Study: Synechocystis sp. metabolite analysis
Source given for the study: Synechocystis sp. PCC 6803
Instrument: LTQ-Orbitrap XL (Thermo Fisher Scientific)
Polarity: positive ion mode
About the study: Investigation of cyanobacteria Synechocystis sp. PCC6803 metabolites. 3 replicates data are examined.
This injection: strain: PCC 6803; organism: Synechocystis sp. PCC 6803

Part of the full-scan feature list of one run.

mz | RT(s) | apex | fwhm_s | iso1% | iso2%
548.944 | 2354 | 7.0e4 | 14 | - | -
424.684 | 2354 | 4.3e4 | 46 | - | -
810.516 | 2354 | 3.4e4 | 25 | 183 | -
424.935 | 2356 | 3.9e4 | 59 | - | -
456.239 | 2356 | 3.9e4 | 164 | - | -
626.344 | 2358 | 1.7e5 | 169 | - | -
810.878 | 2358 | 1.6e5 | 58 | - | -
1447.448 | 2358 | 1.5e5 | 9 | - | -
609.259 | 2358 | 1.3e5 | 23 | 32 | -
310.006 | 2358 | 1.3e5 | 9 | - | -
309.990 | 2358 | 1.1e5 | 14 | - | -
1620.491 | 2358 | 1.0e5 | 14 | - | -
307.992 | 2358 | 9.3e4 | 14 | - | -
224.945 | 2358 | 9.1e4 | 68 | - | -
830.892 | 2358 | 8.6e4 | 25 | - | -
415.950 | 2358 | 8.0e4 | 98 | - | -
308.010 | 2358 | 7.9e4 | 16 | - | -
312.004 | 2358 | 7.3e4 | 23 | - | -
1291.305 | 2358 | 7.1e4 | 12 | - | -
810.346 | 2358 | 7.0e4 | 63 | 89 | -
810.464 | 2358 | 7.0e4 | 41 | 81 | -
1123.619 | 2358 | 6.8e4 | 27 | 76 | -
810.481 | 2358 | 6.7e4 | 92 | 101 | -
1088.547 | 2358 | 6.4e4 | 37 | - | -
810.838 | 2358 | 5.7e4 | 46 | - | -
1082.221 | 2358 | 5.1e4 | 23 | - | -
1912.107 | 2358 | 5.1e4 | 14 | - | -
567.254 | 2358 | 4.9e4 | 37 | 80 | -
608.274 | 2358 | 4.8e4 | 34 | - | -
743.367 | 2358 | 4.6e4 | 19 | - | -
1225.579 | 2358 | 4.5e4 | 14 | - | -
416.199 | 2358 | 4.5e4 | 21 | - | -
635.296 | 2358 | 4.4e4 | 19 | - | -
235.186 | 2358 | 4.3e4 | 61 | - | -
820.903 | 2358 | 4.3e4 | 45 | - | -
610.305 | 2358 | 4.2e4 | 71 | - | -
609.313 | 2358 | 4.1e4 | 9 | - | -
1204.581 | 2358 | 4.1e4 | 43 | - | -
1121.666 | 2358 | 3.9e4 | 27 | - | -
610.307 | 2358 | 3.8e4 | 52 | - | -
